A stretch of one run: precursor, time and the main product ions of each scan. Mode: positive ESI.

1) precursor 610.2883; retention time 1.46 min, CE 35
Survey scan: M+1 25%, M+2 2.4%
195.0485 <12>, 366.3112 <15>, 369.2728 <9>, 397.2581 <48>, 398.2122 <99>, 436.1143 <8>, 437.1610 <11>, 448.2466 <58>, 449.2299 <100>, 578.3032 <32>

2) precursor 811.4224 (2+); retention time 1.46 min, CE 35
666.5242 <10>, 679.7900 <21>, 680.4969 <39>, 723.0775 <13>, 736.6276 <100>, 737.4278 <20>, 788.1557 <17>, 1065.3934 <7>, 1164.4542 <13>, 1165.4871 <14>

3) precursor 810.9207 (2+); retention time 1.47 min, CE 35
679.8015 <50>, 680.4973 <47>, 722.5950 <24>, 736.3209 <100>, 736.9925 <90>, 787.8491 <20>, 788.5787 <17>, 793.1074 <15>, 1164.5248 <26>, 1165.5256 <18>

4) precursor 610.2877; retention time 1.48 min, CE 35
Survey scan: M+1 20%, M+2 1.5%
195.1656 <14>, 366.2448 <15>, 368.2249 <8>, 369.1749 <9>, 397.2336 <47>, 398.3351 <92>, 437.1744 <13>, 448.2292 <52>, 449.2276 <100>, 578.1746 <37>

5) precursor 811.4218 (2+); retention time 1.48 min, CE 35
666.6140 <18>, 680.2508 <52>, 680.9890 <13>, 722.8138 <12>, 736.7767 <100>, 737.4720 <34>, 788.4753 <27>, 793.6074 <11>, 1066.4678 <9>, 1165.5159 <17>

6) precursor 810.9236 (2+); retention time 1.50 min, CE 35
665.8326 <12>, 666.5664 <12>, 680.0768 <85>, 722.6886 <17>, 736.2996 <90>, 736.9781 <100>, 788.1743 <28>, 1164.5099 <26>, 1165.5542 <13>, 1221.5562 <12>

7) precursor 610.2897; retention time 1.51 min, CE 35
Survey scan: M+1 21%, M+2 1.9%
195.1241 <12>, 366.2434 <14>, 369.3196 <7>, 397.1931 <43>, 398.2266 <92>, 436.2951 <9>, 437.2727 <10>, 448.1483 <46>, 449.1946 <100>, 578.3239 <33>

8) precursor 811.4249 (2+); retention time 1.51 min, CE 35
666.2424 <15>, 680.2224 <57>, 680.9409 <21>, 723.0107 <16>, 736.7708 <100>, 737.5650 <40>, 788.4207 <21>, 793.6523 <9>, 1165.5293 <21>, 1222.6409 <9>

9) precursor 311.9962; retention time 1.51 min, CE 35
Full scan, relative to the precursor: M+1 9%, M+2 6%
177.0106 <5>, 203.9797 <16>, 206.0262 <6>, 210.1269 <4>, 211.1642 <5>, 246.1109 <54>, 247.1436 <9>, 248.1080 <26>, 270.0178 <50>, 283.9959 <100>

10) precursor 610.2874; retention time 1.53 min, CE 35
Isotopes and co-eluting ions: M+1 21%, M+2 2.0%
195.1056 <13>, 366.2277 <14>, 369.2839 <8>, 397.2376 <49>, 398.2242 <100>, 437.2363 <11>, 448.1543 <49>, 449.2460 <94>, 577.8178 <11>, 578.4268 <27>

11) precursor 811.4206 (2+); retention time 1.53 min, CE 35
666.3181 <13>, 680.3777 <54>, 722.9880 <15>, 736.4384 <24>, 737.0513 <100>, 788.3591 <20>, 793.6646 <10>, 1066.3959 <8>, 1164.4346 <8>, 1165.4999 <17>

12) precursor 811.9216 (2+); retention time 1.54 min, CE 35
667.0807 <12>, 680.4348 <25>, 681.0356 <45>, 723.5577 <12>, 736.9081 <65>, 737.5275 <100>, 788.9825 <28>, 794.0683 <13>, 1165.5320 <12>, 1166.5304 <15>

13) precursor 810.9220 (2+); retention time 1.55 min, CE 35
666.0423 <28>, 679.8181 <57>, 680.4967 <38>, 723.0733 <17>, 736.2899 <100>, 736.9835 <91>, 787.7873 <13>, 788.5370 <22>, 1164.3667 <24>, 1165.4602 <21>

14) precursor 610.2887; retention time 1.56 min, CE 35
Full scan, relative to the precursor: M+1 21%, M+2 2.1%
195.0617 <12>, 366.2291 <13>, 369.2354 <9>, 397.2278 <45>, 398.2375 <100>, 436.1556 <7>, 437.1636 <12>, 448.1735 <47>, 449.1939 <92>, 578.2792 <32>

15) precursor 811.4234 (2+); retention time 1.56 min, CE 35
666.1597 <11>, 680.2249 <38>, 680.9769 <12>, 722.8397 <9>, 736.9181 <100>, 788.3089 <15>, 793.7771 <9>, 1066.4834 <7>, 1164.4745 <7>, 1165.4913 <14>

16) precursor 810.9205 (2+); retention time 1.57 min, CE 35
666.0852 <17>, 680.0887 <51>, 722.6392 <10>, 736.5200 <100>, 737.4339 <13>, 788.1649 <20>, 793.2311 <8>, 1065.5065 <8>, 1164.4600 <18>, 1165.4741 <10>

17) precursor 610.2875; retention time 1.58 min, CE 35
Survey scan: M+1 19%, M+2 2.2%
195.1577 <13>, 196.1800 <7>, 236.1468 <7>, 366.3373 <11>, 397.2471 <37>, 398.2034 <95>, 437.2126 <10>, 448.2132 <43>, 449.1908 <100>, 578.2767 <36>

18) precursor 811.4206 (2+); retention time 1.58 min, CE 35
666.1532 <13>, 680.1863 <48>, 681.0065 <19>, 722.9460 <18>, 736.7867 <100>, 737.4875 <42>, 788.2785 <13>, 789.0268 <12>, 793.6551 <10>, 1165.4659 <19>

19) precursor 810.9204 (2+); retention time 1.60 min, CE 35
665.8914 <7>, 679.8792 <33>, 680.4987 <22>, 722.4285 <9>, 736.5521 <100>, 787.8774 <9>, 788.5516 <9>, 1065.4127 <7>, 1164.5164 <18>, 1165.4727 <9>

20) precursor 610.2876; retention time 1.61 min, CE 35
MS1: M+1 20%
195.1188 <13>, 196.1451 <7>, 366.2052 <13>, 369.2241 <10>, 397.2053 <46>, 398.2126 <94>, 437.1315 <10>, 448.1606 <45>, 449.1926 <100>, 578.2238 <34>

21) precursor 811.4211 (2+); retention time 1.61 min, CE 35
666.1653 <14>, 680.1835 <51>, 680.9617 <22>, 722.7081 <12>, 728.1032 <9>, 736.7419 <100>, 737.4800 <32>, 788.3659 <23>, 789.1755 <9>, 1165.5168 <24>

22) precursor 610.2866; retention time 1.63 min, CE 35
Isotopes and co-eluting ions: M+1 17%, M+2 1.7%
195.0422 <13>, 365.1778 <7>, 366.1865 <13>, 369.1711 <10>, 397.2413 <46>, 398.2338 <100>, 437.2618 <11>, 448.2230 <56>, 449.2272 <97>, 578.2471 <31>

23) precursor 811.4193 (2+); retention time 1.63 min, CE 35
666.4439 <12>, 680.2101 <48>, 680.9326 <16>, 722.9129 <17>, 736.8187 <100>, 737.4582 <36>, 788.5182 <22>, 1066.4812 <11>, 1164.4816 <12>, 1165.4536 <17>

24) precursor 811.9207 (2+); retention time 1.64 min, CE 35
666.7617 <12>, 680.6147 <59>, 681.5431 <12>, 723.2620 <14>, 736.7103 <44>, 737.4857 <100>, 788.8112 <20>, 794.3176 <11>, 1165.5310 <13>, 1166.4746 <17>

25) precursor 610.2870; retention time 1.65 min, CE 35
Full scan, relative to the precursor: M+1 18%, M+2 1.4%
195.0929 <15>, 366.1880 <12>, 369.2234 <8>, 397.2531 <44>, 398.2386 <93>, 436.1573 <8>, 437.1141 <14>, 448.1696 <44>, 449.2089 <100>, 578.2600 <31>

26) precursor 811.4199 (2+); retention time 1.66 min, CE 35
666.2343 <10>, 680.2156 <42>, 681.0240 <15>, 722.7476 <10>, 736.3580 <13>, 736.9890 <100>, 788.3435 <18>, 793.5378 <10>, 1164.5010 <7>, 1165.5468 <16>

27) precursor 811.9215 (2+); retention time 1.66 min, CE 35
666.9492 <8>, 680.2132 <20>, 680.9297 <34>, 723.2163 <12>, 736.6469 <26>, 737.4683 <100>, 788.7993 <16>, 794.1064 <9>, 1165.4598 <10>, 1166.4467 <16>

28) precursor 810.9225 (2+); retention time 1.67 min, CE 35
665.8875 <8>, 680.0331 <46>, 722.5505 <10>, 736.5782 <100>, 737.4677 <10>, 788.0328 <17>, 793.1917 <8>, 1164.5032 <19>, 1165.5023 <9>, 1221.5493 <8>

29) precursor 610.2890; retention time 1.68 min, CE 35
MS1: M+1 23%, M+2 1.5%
195.0804 <15>, 366.1986 <15>, 369.1901 <8>, 397.2711 <43>, 398.2484 <97>, 436.2444 <7>, 437.2617 <14>, 448.2520 <44>, 449.2230 <100>, 578.2003 <31>

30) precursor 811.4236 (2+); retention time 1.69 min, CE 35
666.2567 <13>, 680.4021 <61>, 723.0641 <15>, 736.7820 <100>, 737.4516 <26>, 788.5629 <24>, 794.0075 <9>, 1164.4746 <10>, 1165.5078 <20>, 1222.5276 <9>

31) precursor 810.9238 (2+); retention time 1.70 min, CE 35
666.1173 <15>, 680.0312 <48>, 722.6020 <14>, 736.5773 <100>, 737.4089 <10>, 788.0908 <19>, 1065.4243 <11>, 1164.5068 <18>, 1165.5723 <10>, 1221.4919 <7>

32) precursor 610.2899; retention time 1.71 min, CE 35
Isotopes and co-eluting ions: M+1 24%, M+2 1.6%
195.0158 <12>, 236.2305 <6>, 366.2948 <11>, 369.2778 <10>, 397.2628 <39>, 398.2823 <88>, 437.2350 <12>, 448.1970 <41>, 449.2030 <100>, 578.2717 <31>

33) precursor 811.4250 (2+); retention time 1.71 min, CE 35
666.2668 <16>, 680.2496 <49>, 681.0274 <15>, 722.7742 <12>, 736.7245 <100>, 737.4527 <41>, 788.3267 <16>, 789.0583 <9>, 1165.5012 <18>, 1222.5726 <9>

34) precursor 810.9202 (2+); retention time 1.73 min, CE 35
666.0776 <12>, 679.7932 <33>, 680.4611 <28>, 722.5956 <15>, 736.5762 <100>, 788.1212 <18>, 793.1950 <8>, 1065.4382 <8>, 1164.4648 <14>, 1165.4677 <9>

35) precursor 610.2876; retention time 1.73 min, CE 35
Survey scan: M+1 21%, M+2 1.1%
195.1321 <15>, 236.1398 <7>, 366.2515 <11>, 369.1921 <12>, 397.1908 <39>, 398.2772 <88>, 437.1212 <10>, 448.1789 <42>, 449.1950 <100>, 578.3010 <30>

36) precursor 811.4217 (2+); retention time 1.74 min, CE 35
666.2772 <11>, 680.2203 <37>, 680.9002 <18>, 722.9693 <16>, 736.4101 <24>, 737.0301 <100>, 788.4960 <20>, 1164.4249 <8>, 1165.5353 <17>, 1222.5315 <7>

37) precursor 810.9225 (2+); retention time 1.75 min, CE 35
666.0175 <26>, 680.0698 <87>, 722.5883 <20>, 736.2932 <94>, 736.9828 <100>, 787.8138 <13>, 788.4514 <27>, 1164.4698 <26>, 1165.5099 <15>, 1221.4432 <13>

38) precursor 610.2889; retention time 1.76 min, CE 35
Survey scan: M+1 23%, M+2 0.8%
195.0915 <13>, 365.2327 <7>, 366.3018 <13>, 369.3186 <8>, 397.2728 <45>, 398.2465 <92>, 437.2018 <12>, 448.2119 <46>, 449.2260 <100>, 578.2989 <31>

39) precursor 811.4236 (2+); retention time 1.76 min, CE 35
666.2652 <14>, 680.3833 <57>, 722.8243 <13>, 736.8119 <100>, 737.5338 <24>, 788.3697 <17>, 793.6297 <8>, 1164.6792 <8>, 1165.5671 <20>, 1222.5222 <9>

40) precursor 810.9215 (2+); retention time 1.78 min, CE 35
665.7984 <8>, 680.0185 <51>, 722.5704 <12>, 736.5667 <100>, 737.5093 <7>, 788.5482 <8>, 793.2203 <8>, 1164.4790 <18>, 1165.5093 <9>, 1221.4851 <8>

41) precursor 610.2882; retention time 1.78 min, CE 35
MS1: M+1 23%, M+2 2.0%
195.0767 <11>, 366.2529 <15>, 369.2289 <10>, 397.2386 <41>, 398.2632 <100>, 436.1541 <8>, 437.2973 <16>, 448.2761 <45>, 449.2195 <86>, 578.2682 <37>

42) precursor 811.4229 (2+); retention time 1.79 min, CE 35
666.2408 <13>, 680.2410 <50>, 681.0008 <15>, 722.7812 <12>, 736.7570 <100>, 737.4619 <27>, 788.2963 <17>, 788.9931 <8>, 793.5671 <9>, 1165.4734 <18>

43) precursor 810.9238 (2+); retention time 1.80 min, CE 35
666.1032 <22>, 680.0995 <83>, 722.4235 <14>, 723.0316 <14>, 736.4066 <100>, 737.0157 <80>, 788.5198 <14>, 1164.5325 <27>, 1165.5696 <16>, 1221.5850 <14>

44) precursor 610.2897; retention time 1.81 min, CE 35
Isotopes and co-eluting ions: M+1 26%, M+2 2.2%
195.0865 <15>, 365.2466 <9>, 366.2330 <12>, 369.2684 <9>, 397.2634 <46>, 398.2747 <95>, 437.2674 <12>, 448.2308 <50>, 449.2294 <100>, 578.2751 <36>

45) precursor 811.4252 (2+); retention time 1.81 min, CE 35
666.2102 <15>, 680.2546 <53>, 681.0008 <16>, 722.7984 <15>, 736.7731 <100>, 737.4716 <36>, 788.4883 <21>, 1164.5942 <8>, 1165.5505 <20>, 1222.5397 <10>

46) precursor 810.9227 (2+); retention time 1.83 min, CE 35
666.0443 <14>, 680.0342 <54>, 722.6091 <13>, 736.5237 <100>, 737.3610 <10>, 788.0120 <21>, 1065.4307 <6>, 1164.5444 <18>, 1165.5837 <8>, 1221.4404 <6>

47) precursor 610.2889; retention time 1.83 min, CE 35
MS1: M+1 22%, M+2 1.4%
195.0958 <16>, 236.2101 <7>, 366.2357 <10>, 369.3049 <13>, 397.2210 <42>, 398.2426 <96>, 437.1495 <11>, 448.1719 <46>, 449.1603 <100>, 578.1979 <38>

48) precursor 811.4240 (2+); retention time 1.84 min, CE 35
666.2458 <17>, 680.2486 <54>, 680.9942 <16>, 722.7758 <12>, 736.7568 <100>, 737.4964 <36>, 788.3122 <17>, 793.6306 <14>, 1165.4998 <16>, 1222.5547 <9>

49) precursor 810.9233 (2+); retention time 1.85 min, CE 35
666.0982 <30>, 679.7707 <58>, 680.4881 <56>, 722.6201 <24>, 736.3188 <100>, 736.9548 <99>, 787.8348 <25>, 1065.3950 <16>, 1164.5056 <36>, 1165.4983 <17>

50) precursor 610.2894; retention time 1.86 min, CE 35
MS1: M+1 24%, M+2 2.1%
195.1161 <12>, 236.1710 <6>, 366.2795 <11>, 369.2997 <9>, 397.2594 <51>, 398.2402 <97>, 437.2953 <13>, 448.2695 <44>, 449.2346 <100>, 578.2390 <35>

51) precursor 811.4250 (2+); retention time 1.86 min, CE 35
666.1852 <12>, 680.2703 <38>, 680.9728 <14>, 722.9254 <12>, 736.9228 <100>, 788.5287 <17>, 793.5405 <9>, 1164.3998 <8>, 1165.4930 <20>, 1222.6030 <7>

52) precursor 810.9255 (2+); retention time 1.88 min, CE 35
665.9982 <19>, 680.0560 <88>, 722.5972 <23>, 736.3041 <100>, 737.0514 <96>, 788.0732 <29>, 793.1201 <14>, 1065.4055 <16>, 1164.4434 <31>, 1165.4995 <21>

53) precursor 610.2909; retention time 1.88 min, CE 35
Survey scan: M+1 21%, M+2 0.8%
195.0330 <12>, 366.2842 <13>, 369.2230 <9>, 397.2538 <44>, 398.2542 <86>, 436.2903 <9>, 437.2690 <11>, 448.2559 <49>, 449.2477 <100>, 578.2890 <38>

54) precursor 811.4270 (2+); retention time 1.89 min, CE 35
666.2003 <10>, 679.8709 <8>, 680.5133 <41>, 722.9394 <11>, 736.9274 <100>, 788.3301 <13>, 789.0609 <6>, 793.6854 <7>, 1164.5575 <7>, 1165.5387 <15>

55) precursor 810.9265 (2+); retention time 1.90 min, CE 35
666.0424 <13>, 680.0825 <56>, 722.5678 <14>, 736.5445 <100>, 737.4001 <11>, 787.7352 <9>, 788.4052 <8>, 1164.5120 <15>, 1165.5306 <10>, 1221.5320 <8>

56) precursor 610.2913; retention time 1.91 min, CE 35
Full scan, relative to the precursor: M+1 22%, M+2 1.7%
195.0731 <16>, 366.2302 <12>, 369.3057 <8>, 397.1984 <44>, 398.2103 <100>, 436.2122 <8>, 437.2730 <13>, 448.2606 <52>, 449.2119 <89>, 578.2720 <32>

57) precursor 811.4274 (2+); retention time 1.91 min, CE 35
666.1902 <9>, 680.2499 <41>, 680.9737 <12>, 722.9957 <15>, 728.0452 <6>, 736.9392 <100>, 788.3094 <13>, 793.6275 <8>, 1066.5242 <7>, 1165.5415 <15>

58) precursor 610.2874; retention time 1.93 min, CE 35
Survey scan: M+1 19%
195.0782 <14>, 365.2297 <7>, 366.2814 <13>, 368.3792 <8>, 397.2267 <39>, 398.1865 <90>, 437.2356 <12>, 448.2437 <52>, 449.2128 <100>, 578.2113 <32>

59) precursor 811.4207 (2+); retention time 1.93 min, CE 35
666.1752 <13>, 679.9037 <14>, 680.5491 <51>, 722.8190 <12>, 736.7708 <100>, 737.5052 <33>, 788.5308 <26>, 793.6439 <10>, 1164.5474 <9>, 1165.5360 <19>

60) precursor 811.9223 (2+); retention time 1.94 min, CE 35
667.0377 <8>, 680.1667 <20>, 680.9228 <31>, 723.2244 <11>, 737.1354 <100>, 737.9787 <22>, 789.0081 <21>, 794.4739 <8>, 1165.5917 <9>, 1166.5513 <11>

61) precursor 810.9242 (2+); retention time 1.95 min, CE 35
665.9150 <8>, 680.0792 <50>, 722.4130 <7>, 736.5637 <100>, 737.3939 <10>, 787.8676 <11>, 788.5594 <10>, 1065.4658 <7>, 1164.5236 <17>, 1165.5063 <9>

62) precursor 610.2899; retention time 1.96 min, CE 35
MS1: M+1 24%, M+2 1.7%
195.1510 <13>, 365.2509 <7>, 366.2189 <14>, 369.3231 <8>, 397.2457 <41>, 398.3107 <95>, 437.2281 <12>, 448.2209 <48>, 449.1907 <100>, 578.2250 <38>

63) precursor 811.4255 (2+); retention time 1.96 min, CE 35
666.1658 <12>, 680.1848 <57>, 680.9804 <16>, 722.7573 <15>, 736.7614 <100>, 737.5230 <32>, 788.5454 <23>, 793.9960 <8>, 1164.5983 <13>, 1165.5347 <16>

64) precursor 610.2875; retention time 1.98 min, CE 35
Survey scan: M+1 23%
195.0728 <13>, 366.2684 <15>, 369.2632 <9>, 397.2293 <48>, 398.2538 <100>, 436.3161 <8>, 437.2736 <12>, 448.1821 <47>, 449.1823 <93>, 578.2602 <36>

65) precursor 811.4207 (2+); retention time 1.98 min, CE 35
666.2354 <13>, 680.2342 <49>, 681.0427 <13>, 722.7613 <12>, 728.0725 <8>, 736.7679 <100>, 737.4667 <38>, 788.5051 <24>, 793.9896 <9>, 1165.5746 <20>

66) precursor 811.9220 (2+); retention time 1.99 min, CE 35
666.7255 <13>, 680.1602 <23>, 680.9644 <55>, 723.2398 <17>, 736.6956 <34>, 737.4633 <100>, 788.9973 <30>, 794.1069 <11>, 1165.4946 <12>, 1166.5129 <15>

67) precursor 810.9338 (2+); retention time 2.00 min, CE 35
665.9641 <22>, 679.7966 <43>, 680.5532 <43>, 722.5493 <24>, 736.2956 <100>, 737.0528 <91>, 788.0447 <30>, 793.1508 <14>, 1164.5314 <28>, 1165.5438 <19>

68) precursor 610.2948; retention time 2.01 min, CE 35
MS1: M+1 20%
195.0556 <13>, 196.1732 <7>, 366.1744 <15>, 369.2432 <12>, 397.2269 <44>, 398.2596 <93>, 437.1842 <17>, 448.2680 <48>, 449.2460 <100>, 578.2515 <33>

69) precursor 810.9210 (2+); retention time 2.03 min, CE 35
666.0669 <14>, 680.1404 <51>, 722.6127 <11>, 727.9194 <7>, 736.6413 <100>, 788.1046 <16>, 793.2343 <8>, 1065.4438 <8>, 1164.5070 <16>, 1165.5802 <11>

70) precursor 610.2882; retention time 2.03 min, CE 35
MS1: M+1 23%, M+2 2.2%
195.1317 <18>, 196.1498 <9>, 366.2465 <14>, 397.3290 <56>, 398.2923 <94>, 436.1584 <9>, 437.1548 <13>, 448.2744 <52>, 449.2208 <100>, 578.3114 <37>

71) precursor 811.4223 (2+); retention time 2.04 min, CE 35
666.2270 <13>, 680.2451 <43>, 681.0322 <18>, 722.9968 <16>, 736.7576 <100>, 737.5068 <35>, 788.5530 <20>, 793.6883 <9>, 1066.4546 <8>, 1165.4901 <21>

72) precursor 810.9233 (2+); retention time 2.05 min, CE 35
665.8314 <9>, 680.0325 <41>, 722.6234 <14>, 736.5513 <100>, 737.4442 <8>, 787.9205 <9>, 788.7208 <8>, 793.0925 <7>, 1164.4854 <18>, 1165.5330 <9>

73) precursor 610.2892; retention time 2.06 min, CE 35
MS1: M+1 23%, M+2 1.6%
195.0380 <15>, 366.1921 <10>, 368.1951 <6>, 369.2205 <7>, 397.2250 <45>, 398.2775 <84>, 437.2593 <10>, 448.2088 <43>, 449.3152 <100>, 578.2224 <36>

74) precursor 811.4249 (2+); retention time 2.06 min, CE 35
666.2275 <10>, 680.2292 <40>, 681.0128 <12>, 722.7748 <10>, 723.4545 <5>, 736.9296 <100>, 788.5230 <22>, 1164.6406 <8>, 1165.5642 <15>, 1222.5354 <6>

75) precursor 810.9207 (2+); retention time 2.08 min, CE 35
666.0799 <18>, 679.8610 <44>, 680.4916 <34>, 722.6757 <23>, 736.3755 <100>, 737.0154 <63>, 788.1022 <23>, 1065.4336 <13>, 1164.5281 <26>, 1165.5404 <13>

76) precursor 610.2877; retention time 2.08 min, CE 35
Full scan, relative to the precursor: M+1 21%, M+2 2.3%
195.0194 <15>, 236.2708 <8>, 366.2816 <12>, 369.2319 <9>, 397.2698 <44>, 398.2630 <86>, 437.1976 <14>, 448.2181 <45>, 449.3343 <100>, 578.2260 <33>

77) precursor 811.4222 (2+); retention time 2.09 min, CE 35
666.2180 <12>, 680.2188 <42>, 681.0049 <11>, 722.7523 <11>, 736.9260 <100>, 788.3643 <16>, 793.5586 <10>, 1164.5298 <8>, 1165.5056 <13>, 1222.5920 <7>

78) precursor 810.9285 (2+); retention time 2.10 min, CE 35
665.8527 <8>, 680.0521 <48>, 722.6235 <14>, 736.5720 <100>, 737.3886 <11>, 788.0477 <18>, 793.0948 <8>, 1164.5682 <19>, 1165.5376 <10>, 1221.4457 <8>

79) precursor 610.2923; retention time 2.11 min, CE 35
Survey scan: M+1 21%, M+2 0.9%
195.1431 <14>, 366.2523 <12>, 368.2177 <7>, 369.1759 <12>, 397.3253 <47>, 398.2921 <96>, 437.2721 <16>, 448.2665 <50>, 449.2469 <100>, 578.3484 <33>

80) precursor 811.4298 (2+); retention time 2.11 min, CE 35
666.1631 <12>, 680.2629 <49>, 680.9778 <16>, 722.9879 <17>, 736.7934 <100>, 737.4821 <34>, 788.4918 <25>, 793.6990 <12>, 1164.6218 <12>, 1165.5000 <16>

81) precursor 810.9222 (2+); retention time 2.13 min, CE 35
666.0545 <21>, 679.8063 <45>, 680.6022 <44>, 722.5583 <15>, 736.3400 <100>, 736.9921 <72>, 788.0912 <28>, 1164.4700 <24>, 1165.4692 <14>, 1221.5293 <12>

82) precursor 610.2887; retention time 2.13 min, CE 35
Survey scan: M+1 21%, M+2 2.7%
195.0685 <13>, 365.2719 <9>, 366.2349 <13>, 369.2910 <11>, 397.2627 <45>, 398.2481 <100>, 437.2816 <14>, 448.2268 <46>, 449.2405 <99>, 578.2861 <29>

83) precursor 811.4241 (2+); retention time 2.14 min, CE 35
666.4317 <19>, 680.2505 <52>, 681.0116 <14>, 722.7881 <9>, 736.8027 <100>, 737.4623 <37>, 788.5267 <29>, 1164.5062 <8>, 1165.4880 <23>, 1222.5576 <11>

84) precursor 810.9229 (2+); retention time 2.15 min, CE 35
665.7658 <7>, 680.0301 <41>, 722.2823 <7>, 736.5655 <100>, 737.4239 <7>, 788.0726 <18>, 1065.4655 <8>, 1164.5151 <18>, 1165.5320 <10>, 1221.4958 <7>

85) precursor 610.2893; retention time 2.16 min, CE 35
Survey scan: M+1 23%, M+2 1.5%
195.0501 <14>, 236.1926 <9>, 366.1803 <12>, 369.1783 <8>, 397.2526 <37>, 398.2760 <98>, 437.2770 <12>, 448.2188 <47>, 449.2478 <100>, 578.2127 <36>

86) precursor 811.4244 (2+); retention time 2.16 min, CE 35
666.5606 <16>, 680.4315 <74>, 723.0145 <20>, 736.7426 <100>, 737.5383 <51>, 788.4931 <26>, 794.0268 <9>, 1066.4554 <10>, 1164.6934 <9>, 1165.5480 <20>

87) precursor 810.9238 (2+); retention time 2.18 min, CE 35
666.0197 <21>, 680.0306 <91>, 680.8972 <12>, 722.6047 <24>, 736.3112 <98>, 736.9650 <100>, 788.1052 <34>, 1164.5603 <26>, 1165.5344 <15>, 1221.5225 <14>

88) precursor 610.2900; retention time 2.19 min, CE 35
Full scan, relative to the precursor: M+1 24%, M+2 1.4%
195.0244 <12>, 196.1624 <8>, 366.2935 <13>, 369.2194 <8>, 397.2551 <43>, 398.2686 <100>, 437.2333 <10>, 448.2001 <41>, 449.2267 <100>, 578.2616 <32>

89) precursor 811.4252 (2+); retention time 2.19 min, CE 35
666.6264 <10>, 680.4036 <58>, 722.9869 <16>, 736.7875 <100>, 737.4454 <30>, 788.5533 <21>, 793.9210 <8>, 1066.4725 <7>, 1164.4686 <9>, 1165.4601 <16>

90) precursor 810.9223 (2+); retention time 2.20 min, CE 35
665.7963 <15>, 679.7986 <52>, 680.4547 <51>, 722.5123 <14>, 736.3254 <100>, 736.9861 <96>, 788.0686 <33>, 1065.4591 <14>, 1164.4939 <32>, 1165.4886 <16>

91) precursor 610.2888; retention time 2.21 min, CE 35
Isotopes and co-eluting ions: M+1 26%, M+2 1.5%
195.0374 <13>, 365.2261 <10>, 366.2286 <12>, 368.1733 <9>, 397.2388 <49>, 398.2468 <98>, 437.3032 <13>, 448.1820 <43>, 449.2074 <100>, 578.1885 <38>

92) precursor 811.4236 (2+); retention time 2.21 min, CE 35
666.1773 <12>, 680.2305 <50>, 680.9568 <18>, 722.7642 <10>, 736.7863 <100>, 737.4955 <36>, 788.4877 <22>, 793.6924 <8>, 1165.5767 <17>, 1222.5350 <8>

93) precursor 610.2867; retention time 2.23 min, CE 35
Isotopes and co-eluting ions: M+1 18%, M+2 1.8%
195.1892 <14>, 365.2635 <6>, 366.2311 <15>, 397.2789 <51>, 398.2581 <99>, 436.2578 <7>, 437.2204 <15>, 448.2750 <46>, 449.3202 <100>, 578.3741 <39>

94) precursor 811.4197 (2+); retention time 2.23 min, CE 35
666.4117 <16>, 680.2437 <48>, 680.9689 <14>, 722.9390 <18>, 736.7877 <100>, 737.5067 <29>, 788.5159 <20>, 793.9788 <8>, 1165.5306 <20>, 1222.5413 <8>

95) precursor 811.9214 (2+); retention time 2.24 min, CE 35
666.9732 <11>, 680.1355 <18>, 680.9402 <39>, 723.5436 <11>, 737.1674 <100>, 737.9278 <23>, 788.9391 <23>, 794.1694 <10>, 1165.5259 <9>, 1166.5459 <12>

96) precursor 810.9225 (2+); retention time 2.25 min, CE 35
666.0341 <13>, 680.0475 <49>, 722.5551 <16>, 736.5329 <100>, 787.9193 <15>, 788.5712 <7>, 793.6253 <8>, 1065.4039 <9>, 1164.4949 <16>, 1165.5222 <8>

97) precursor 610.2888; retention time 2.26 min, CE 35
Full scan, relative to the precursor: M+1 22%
195.1432 <15>, 236.0950 <6>, 366.2115 <12>, 369.3679 <8>, 397.2621 <40>, 398.2612 <91>, 437.2541 <13>, 448.2400 <43>, 449.2955 <100>, 578.3677 <32>

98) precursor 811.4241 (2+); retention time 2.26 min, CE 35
666.1766 <11>, 680.2004 <49>, 680.9984 <14>, 723.0605 <15>, 728.0317 <10>, 736.7924 <100>, 737.4200 <28>, 788.4571 <22>, 793.7122 <9>, 1165.5255 <18>

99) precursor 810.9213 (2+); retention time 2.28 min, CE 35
665.9828 <23>, 679.8218 <47>, 680.4358 <37>, 722.6059 <19>, 736.3012 <100>, 736.9988 <91>, 788.0452 <32>, 793.2596 <14>, 1164.5366 <28>, 1165.4818 <17>

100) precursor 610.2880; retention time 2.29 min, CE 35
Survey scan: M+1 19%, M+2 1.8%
195.1292 <16>, 365.2200 <8>, 366.3186 <13>, 369.2700 <10>, 397.2455 <46>, 398.3292 <100>, 437.2509 <14>, 448.2265 <50>, 449.2257 <97>, 578.1951 <40>

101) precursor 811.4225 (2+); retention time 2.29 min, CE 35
666.2032 <11>, 680.2321 <46>, 681.0120 <16>, 722.7573 <12>, 736.8214 <100>, 737.5179 <24>, 788.2309 <13>, 793.6395 <8>, 1164.5002 <8>, 1165.5225 <18>

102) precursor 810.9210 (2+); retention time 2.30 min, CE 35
666.0571 <13>, 680.0761 <50>, 722.5796 <12>, 736.5797 <100>, 737.4427 <7>, 788.0411 <14>, 793.5150 <8>, 1164.5419 <16>, 1165.5608 <8>, 1221.4473 <8>

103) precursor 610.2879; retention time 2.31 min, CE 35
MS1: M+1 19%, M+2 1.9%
195.0844 <11>, 366.2271 <13>, 369.2196 <12>, 397.2407 <44>, 398.2735 <100>, 436.3859 <8>, 437.3019 <11>, 448.2374 <46>, 449.2360 <97>, 578.2925 <32>

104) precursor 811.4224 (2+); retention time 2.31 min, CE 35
666.1880 <12>, 679.8043 <10>, 680.4703 <51>, 722.6988 <12>, 736.7532 <100>, 737.4471 <29>, 788.5039 <21>, 794.0618 <11>, 1066.4872 <10>, 1165.5408 <18>

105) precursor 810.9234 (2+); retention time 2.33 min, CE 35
665.7999 <13>, 680.0341 <86>, 736.2419 <100>, 736.9615 <85>, 787.8004 <17>, 788.4955 <18>, 793.1387 <13>, 1164.5349 <29>, 1165.4882 <19>, 1221.4805 <16>

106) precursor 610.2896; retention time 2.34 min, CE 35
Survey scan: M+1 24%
195.0832 <13>, 365.2737 <8>, 366.2462 <11>, 369.2483 <8>, 397.1998 <45>, 398.2208 <100>, 437.2955 <13>, 448.1448 <45>, 449.1867 <96>, 578.3535 <29>

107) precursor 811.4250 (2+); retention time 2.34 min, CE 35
666.6201 <8>, 679.9430 <13>, 680.6738 <54>, 722.9664 <17>, 736.7614 <100>, 737.4102 <27>, 788.4633 <17>, 793.6238 <10>, 1164.4697 <9>, 1165.4663 <20>

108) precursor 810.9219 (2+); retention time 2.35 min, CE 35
665.8212 <16>, 666.4924 <17>, 680.0484 <89>, 722.6081 <29>, 736.3337 <100>, 736.9589 <98>, 788.0897 <29>, 793.5453 <16>, 1164.4539 <30>, 1165.4492 <19>

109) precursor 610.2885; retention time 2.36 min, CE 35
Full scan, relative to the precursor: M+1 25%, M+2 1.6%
195.0825 <16>, 365.2257 <10>, 366.2239 <13>, 369.2617 <13>, 397.2458 <46>, 398.2495 <98>, 437.1932 <15>, 448.2456 <45>, 449.2772 <100>, 578.3654 <33>

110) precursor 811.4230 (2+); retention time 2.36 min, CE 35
666.1683 <11>, 679.8331 <9>, 680.4669 <43>, 722.7148 <12>, 736.4261 <30>, 737.0360 <100>, 788.4413 <23>, 793.5618 <10>, 1164.4952 <10>, 1165.4976 <18>

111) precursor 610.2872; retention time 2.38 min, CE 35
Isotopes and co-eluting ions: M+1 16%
195.0899 <15>, 236.1145 <9>, 366.2259 <13>, 369.2936 <10>, 397.2899 <47>, 398.2079 <98>, 437.1945 <15>, 448.1730 <49>, 449.2159 <100>, 578.2510 <39>

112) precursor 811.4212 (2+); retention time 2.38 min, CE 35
666.3713 <13>, 680.2102 <41>, 680.9974 <11>, 722.7739 <11>, 736.3442 <12>, 737.0097 <100>, 788.4772 <18>, 793.6755 <8>, 1066.5215 <7>, 1165.5442 <15>

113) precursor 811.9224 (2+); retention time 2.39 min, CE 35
667.0141 <11>, 680.7335 <54>, 681.4975 <8>, 723.4804 <12>, 736.7325 <35>, 737.4733 <100>, 788.8295 <19>, 794.1130 <13>, 1165.4694 <9>, 1166.5209 <15>

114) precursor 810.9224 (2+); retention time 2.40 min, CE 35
666.0790 <16>, 680.0163 <49>, 680.9059 <9>, 722.6143 <15>, 736.5956 <100>, 737.3790 <13>, 788.1396 <18>, 1065.3805 <9>, 1164.4924 <17>, 1165.5524 <8>

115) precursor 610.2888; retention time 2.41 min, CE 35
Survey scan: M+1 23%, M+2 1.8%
195.1607 <17>, 366.2422 <14>, 368.3299 <8>, 369.3300 <10>, 397.2188 <53>, 398.2477 <95>, 437.2729 <11>, 448.2300 <53>, 449.1781 <100>, 578.3354 <31>

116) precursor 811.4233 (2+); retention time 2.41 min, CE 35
666.2513 <11>, 680.2743 <47>, 681.0313 <9>, 722.8842 <12>, 736.9337 <100>, 788.5174 <19>, 793.6631 <8>, 1164.5577 <9>, 1165.5200 <14>, 1222.5007 <6>

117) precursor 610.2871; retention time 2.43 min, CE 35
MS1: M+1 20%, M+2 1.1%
195.0787 <16>, 366.1859 <13>, 367.9638 <10>, 369.2303 <9>, 397.2132 <48>, 398.2280 <97>, 437.1662 <12>, 448.2419 <46>, 449.2239 <100>, 578.2711 <32>

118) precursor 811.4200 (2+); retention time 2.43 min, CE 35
666.2152 <16>, 680.2216 <52>, 680.9692 <14>, 722.9516 <18>, 728.1448 <10>, 736.7424 <100>, 737.4913 <37>, 788.4921 <18>, 793.6969 <13>, 1165.4790 <17>

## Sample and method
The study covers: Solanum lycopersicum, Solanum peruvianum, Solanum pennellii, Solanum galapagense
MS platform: LTQ-FT (Thermo Fisher Scientific)
Run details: organism: Solanum lycopersicum; cultivar: Micro-Tom; tissue: fruit
Study: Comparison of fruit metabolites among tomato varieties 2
